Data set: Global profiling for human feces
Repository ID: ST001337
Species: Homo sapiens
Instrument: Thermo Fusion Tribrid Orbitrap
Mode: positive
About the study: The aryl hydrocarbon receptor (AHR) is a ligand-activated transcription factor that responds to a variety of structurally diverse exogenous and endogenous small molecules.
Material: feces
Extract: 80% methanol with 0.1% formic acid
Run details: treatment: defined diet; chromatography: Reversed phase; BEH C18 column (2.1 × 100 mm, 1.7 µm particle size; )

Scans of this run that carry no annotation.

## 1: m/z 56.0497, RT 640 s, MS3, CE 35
[50.218 : 92, 52.371 : 90, 52.540 : 100, 53.132 : 80, 56.050 : 100]

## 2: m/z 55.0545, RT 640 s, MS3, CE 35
[50.265 : 90, 50.377 : 79, 51.334 : 82, 51.625 : 100]

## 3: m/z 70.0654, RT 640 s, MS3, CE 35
[51.023 : 15, 53.198 : 14, 56.176 : 14, 59.906 : 17, 60.546 : 15, 62.373 : 15, 64.019 : 17, 64.411 : 17, 66.170 : 17, 66.804 : 14, 70.066 : 100]

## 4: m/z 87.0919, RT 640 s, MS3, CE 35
[50.396 : 66, 50.792 : 62, 53.205 : 67, 54.079 : 67, 55.181 : 65, 55.714 : 83, 56.178 : 62, 61.496 : 68, 61.516 : 73, 62.230 : 68, 62.448 : 69, 63.355 : 70, 64.065 : 59, 66.521 : 82, 70.066 : 100, 73.276 : 62, 75.457 : 61, 76.933 : 60, 78.012 : 64, 82.419 : 77, 83.919 : 70, 84.367 : 58]

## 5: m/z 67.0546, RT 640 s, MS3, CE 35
[51.023 : 100, 54.430 : 91]

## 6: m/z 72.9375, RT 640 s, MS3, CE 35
[72.732 : 81, 72.938 : 100]

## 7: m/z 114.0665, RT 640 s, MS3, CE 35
[61.502 : 76, 106.976 : 100, 110.194 : 81]

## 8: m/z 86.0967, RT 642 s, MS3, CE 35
[86.097 : 100]

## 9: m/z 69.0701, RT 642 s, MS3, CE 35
[52.869 : 73, 52.929 : 79, 54.095 : 88, 55.836 : 73, 59.443 : 84, 61.901 : 91, 62.527 : 73, 62.550 : 73, 62.605 : 71, 62.768 : 100, 63.686 : 79, 65.343 : 88, 65.351 : 80, 66.064 : 100]

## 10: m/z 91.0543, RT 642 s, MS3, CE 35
[53.562 : 34, 65.039 : 47, 71.925 : 37, 91.055 : 100]

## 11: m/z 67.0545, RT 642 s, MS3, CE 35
[50.365 : 88, 51.751 : 92, 53.656 : 83, 54.716 : 100, 58.099 : 85, 60.517 : 81, 61.481 : 83, 62.265 : 79, 62.309 : 82, 63.356 : 91]

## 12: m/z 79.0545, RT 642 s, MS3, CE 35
[58.909 : 85, 69.470 : 76, 79.056 : 100]

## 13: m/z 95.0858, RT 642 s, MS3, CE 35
[53.038 : 76, 53.674 : 88, 53.919 : 100, 55.054 : 76, 56.600 : 76, 56.995 : 81, 57.008 : 83, 58.808 : 80, 63.207 : 86, 65.528 : 90, 66.857 : 74, 67.055 : 79, 68.482 : 90, 68.490 : 79, 71.574 : 87, 74.264 : 86, 75.236 : 88, 77.737 : 82, 78.619 : 83, 86.652 : 79, 86.871 : 82, 92.774 : 76]

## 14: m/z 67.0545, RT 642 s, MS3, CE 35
[50.505 : 99, 50.918 : 85, 53.294 : 84, 53.316 : 80, 53.665 : 95, 56.594 : 79, 59.980 : 85, 60.609 : 90, 61.073 : 81, 63.024 : 98, 63.962 : 100, 64.299 : 79]

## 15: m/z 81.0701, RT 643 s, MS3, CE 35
[50.407 : 95, 50.845 : 95, 54.597 : 89, 55.816 : 97, 65.805 : 92, 66.693 : 100, 67.147 : 73, 67.559 : 86, 69.725 : 77, 69.821 : 89, 70.261 : 91, 76.284 : 79, 79.054 : 96]

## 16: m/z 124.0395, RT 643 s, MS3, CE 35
[62.844 : 7, 78.034 : 24, 80.050 : 43, 96.045 : 8, 124.039 : 100]

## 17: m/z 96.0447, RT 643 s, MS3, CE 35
[78.034 : 13, 85.873 : 5, 96.045 : 100]

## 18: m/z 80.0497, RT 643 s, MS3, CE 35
[53.039 : 17, 72.964 : 3, 78.033 : 3, 80.050 : 100]

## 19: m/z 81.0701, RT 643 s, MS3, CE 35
[79.054 : 100]

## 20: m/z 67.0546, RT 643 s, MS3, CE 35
[52.118 : 100, 52.592 : 97, 52.919 : 96, 55.453 : 81, 56.225 : 76, 59.406 : 76, 60.795 : 96, 61.187 : 90, 63.034 : 79, 63.148 : 99, 64.768 : 77]

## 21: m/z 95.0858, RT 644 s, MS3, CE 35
[52.221 : 79, 52.248 : 80, 53.199 : 94, 53.637 : 84, 56.364 : 86, 58.761 : 99, 59.064 : 93, 63.351 : 99, 68.655 : 99, 69.580 : 77, 70.923 : 93, 74.110 : 79, 75.853 : 80, 76.695 : 100, 78.214 : 78, 78.510 : 93, 82.665 : 94]

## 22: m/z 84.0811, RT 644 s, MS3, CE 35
[63.757 : 72, 82.168 : 77, 84.081 : 100]

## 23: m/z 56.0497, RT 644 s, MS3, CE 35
[54.770 : 100]

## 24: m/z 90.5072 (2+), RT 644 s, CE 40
[56.965 : 100, 57.935 : 77, 58.505 : 19, 60.045 : 20, 67.510 : 37, 72.081 : 88, 76.515 : 15, 78.999 : 25, 88.004 : 22, 98.962 : 18, 115.964 : 40, 174.116 : 15, 178.279 : 58]

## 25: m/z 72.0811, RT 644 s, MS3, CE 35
[55.054 : 25, 57.058 : 36, 70.065 : 12, 72.081 : 100]

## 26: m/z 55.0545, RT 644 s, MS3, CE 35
[50.111 : 94, 53.039 : 100, 53.443 : 97]

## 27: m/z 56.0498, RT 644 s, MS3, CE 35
[50.852 : 57, 56.050 : 100]

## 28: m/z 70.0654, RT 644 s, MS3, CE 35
[55.051 : 8, 62.006 : 6, 70.065 : 100]

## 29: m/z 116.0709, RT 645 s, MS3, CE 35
[55.997 : 71, 57.677 : 85, 58.984 : 85, 59.412 : 81, 59.761 : 91, 61.435 : 80, 62.047 : 83, 64.235 : 77, 64.849 : 81, 67.973 : 79, 69.459 : 81, 71.778 : 66, 74.934 : 73, 84.332 : 100, 89.772 : 88, 90.947 : 73, 93.216 : 78, 94.058 : 77, 97.196 : 75, 99.981 : 78, 108.819 : 73, 111.300 : 77]

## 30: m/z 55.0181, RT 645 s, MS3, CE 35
[53.730 : 100]

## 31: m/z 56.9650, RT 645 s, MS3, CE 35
[52.639 : 98, 52.645 : 100]

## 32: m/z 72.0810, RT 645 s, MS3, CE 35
[51.293 : 71, 52.758 : 70, 53.137 : 100, 57.148 : 81, 58.895 : 77, 60.092 : 83, 63.530 : 78, 64.479 : 72, 65.962 : 72, 69.250 : 66]

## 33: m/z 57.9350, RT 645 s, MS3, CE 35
[53.338 : 100, 53.453 : 78, 53.534 : 83, 54.629 : 81, 55.393 : 77, 56.111 : 80]

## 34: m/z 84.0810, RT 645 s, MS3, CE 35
[55.054 : 7, 56.050 : 46, 59.132 : 3, 67.055 : 3, 68.133 : 3, 80.398 : 3, 82.066 : 9, 84.081 : 100]

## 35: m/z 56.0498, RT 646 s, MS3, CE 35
[50.995 : 83, 52.514 : 98, 53.230 : 96, 53.362 : 100]

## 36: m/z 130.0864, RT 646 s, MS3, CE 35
[50.351 : 76, 54.268 : 74, 57.292 : 87, 57.776 : 79, 60.524 : 73, 62.956 : 72, 65.512 : 76, 69.205 : 77, 70.946 : 74, 72.609 : 79, 73.971 : 74, 73.984 : 75, 76.320 : 77, 84.083 : 73, 84.638 : 91, 102.616 : 81, 109.411 : 73, 109.536 : 76, 110.025 : 74, 114.090 : 75, 117.463 : 100, 120.662 : 79]

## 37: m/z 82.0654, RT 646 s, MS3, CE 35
[51.207 : 63, 55.055 : 100, 57.933 : 64]

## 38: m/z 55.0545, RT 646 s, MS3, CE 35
[51.474 : 100]

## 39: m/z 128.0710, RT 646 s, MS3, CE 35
[55.520 : 89, 55.525 : 89, 55.702 : 91, 61.030 : 87, 65.246 : 90, 68.545 : 92, 72.562 : 94, 73.582 : 87, 79.465 : 100, 84.100 : 91, 85.094 : 80, 85.881 : 75, 88.390 : 93, 94.453 : 90, 102.001 : 76, 102.423 : 86, 106.463 : 88, 110.628 : 99, 113.476 : 91]

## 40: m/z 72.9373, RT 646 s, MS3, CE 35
[54.170 : 53, 72.938 : 100]

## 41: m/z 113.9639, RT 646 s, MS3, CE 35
[54.131 : 73, 54.212 : 81, 54.348 : 97, 54.446 : 76, 55.113 : 74, 59.057 : 75, 60.850 : 88, 70.480 : 74, 70.898 : 70, 73.587 : 71, 74.578 : 72, 74.813 : 85, 82.098 : 77, 84.787 : 98, 87.276 : 87, 88.849 : 75, 93.119 : 86, 93.641 : 90, 99.015 : 86, 104.749 : 81, 104.963 : 100, 111.796 : 77]

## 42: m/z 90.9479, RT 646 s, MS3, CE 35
[72.659 : 100, 79.069 : 94]

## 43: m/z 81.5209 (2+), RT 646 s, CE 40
[53.039 : 11, 56.965 : 100, 58.505 : 40, 67.510 : 25, 70.013 : 6, 76.515 : 3, 79.018 : 4, 79.055 : 10]

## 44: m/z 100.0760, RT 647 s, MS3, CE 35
[54.441 : 14, 56.050 : 28, 91.090 : 13, 100.076 : 100]

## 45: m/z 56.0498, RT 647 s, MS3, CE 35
[51.110 : 43, 52.280 : 47, 52.290 : 44, 52.353 : 47, 56.050 : 100]

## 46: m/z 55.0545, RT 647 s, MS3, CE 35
[50.083 : 95, 51.839 : 100, 52.186 : 88, 53.472 : 81]

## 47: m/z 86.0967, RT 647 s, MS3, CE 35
[50.747 : 22, 51.600 : 24, 86.097 : 100]

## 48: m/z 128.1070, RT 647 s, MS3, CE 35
[67.729 : 100, 84.597 : 92]

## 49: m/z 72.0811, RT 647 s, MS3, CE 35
[51.724 : 80, 52.710 : 90, 56.548 : 82, 56.953 : 89, 59.519 : 83, 60.688 : 100, 61.253 : 74, 63.227 : 74, 66.657 : 78, 66.951 : 95, 68.020 : 98, 68.538 : 92, 68.819 : 93, 70.076 : 81]

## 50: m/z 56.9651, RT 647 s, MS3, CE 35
[51.200 : 30, 56.965 : 100]

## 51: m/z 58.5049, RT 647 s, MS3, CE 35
[50.680 : 95, 51.213 : 100, 52.503 : 93, 53.465 : 78, 55.975 : 79]

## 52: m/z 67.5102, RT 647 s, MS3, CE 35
[50.533 : 71, 51.207 : 93, 51.314 : 77, 51.362 : 81, 52.640 : 77, 54.161 : 85, 56.533 : 100, 57.346 : 81, 57.596 : 75, 60.468 : 85, 60.889 : 84, 62.637 : 91, 64.075 : 85]

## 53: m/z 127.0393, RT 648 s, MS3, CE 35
[53.039 : 11, 72.626 : 10, 127.039 : 100]

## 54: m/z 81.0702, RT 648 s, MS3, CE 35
[53.039 : 100, 63.595 : 72]

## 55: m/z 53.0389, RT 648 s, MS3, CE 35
[51.023 : 100, 51.231 : 85]

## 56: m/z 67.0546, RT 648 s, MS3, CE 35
[50.263 : 74, 51.504 : 74, 51.788 : 85, 53.071 : 78, 57.809 : 81, 58.053 : 100, 60.715 : 72, 60.857 : 91, 62.679 : 69, 62.823 : 69, 64.965 : 87, 65.324 : 66]

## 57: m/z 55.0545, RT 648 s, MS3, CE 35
[51.024 : 100, 51.380 : 98, 51.726 : 97]

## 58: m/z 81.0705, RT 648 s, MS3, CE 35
[55.730 : 100, 76.597 : 94]

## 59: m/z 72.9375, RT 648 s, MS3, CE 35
[55.935 : 54, 62.928 : 54, 72.938 : 100]

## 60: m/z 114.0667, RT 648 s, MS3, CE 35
[51.803 : 86, 52.060 : 76, 52.674 : 77, 52.915 : 72, 54.526 : 79, 59.445 : 79, 62.600 : 84, 62.985 : 80, 65.658 : 88, 68.692 : 87, 70.101 : 96, 73.423 : 89, 73.817 : 87, 74.355 : 88, 83.462 : 91, 84.860 : 91, 93.476 : 85, 94.219 : 87, 99.383 : 86, 102.000 : 100, 106.362 : 77, 109.057 : 85]

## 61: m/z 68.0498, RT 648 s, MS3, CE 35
[64.020 : 100, 65.397 : 97]

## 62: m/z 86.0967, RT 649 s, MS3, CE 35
[51.031 : 77, 52.976 : 90, 53.882 : 90, 55.496 : 70, 56.036 : 71, 56.732 : 84, 59.191 : 76, 61.872 : 100, 65.583 : 72, 67.717 : 77, 67.977 : 85, 68.116 : 70, 70.538 : 67, 71.401 : 78, 72.818 : 75, 75.362 : 87, 76.646 : 88, 81.573 : 73, 82.083 : 71, 83.757 : 79, 84.216 : 73]

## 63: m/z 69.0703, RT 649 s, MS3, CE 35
[51.193 : 68, 51.250 : 78, 51.484 : 91, 51.558 : 76, 54.021 : 76, 54.366 : 78, 54.372 : 100, 55.047 : 71, 56.469 : 69, 56.548 : 100, 56.561 : 77, 58.787 : 85, 58.902 : 77, 60.892 : 71, 61.454 : 87, 62.128 : 83, 64.126 : 88, 64.497 : 99]
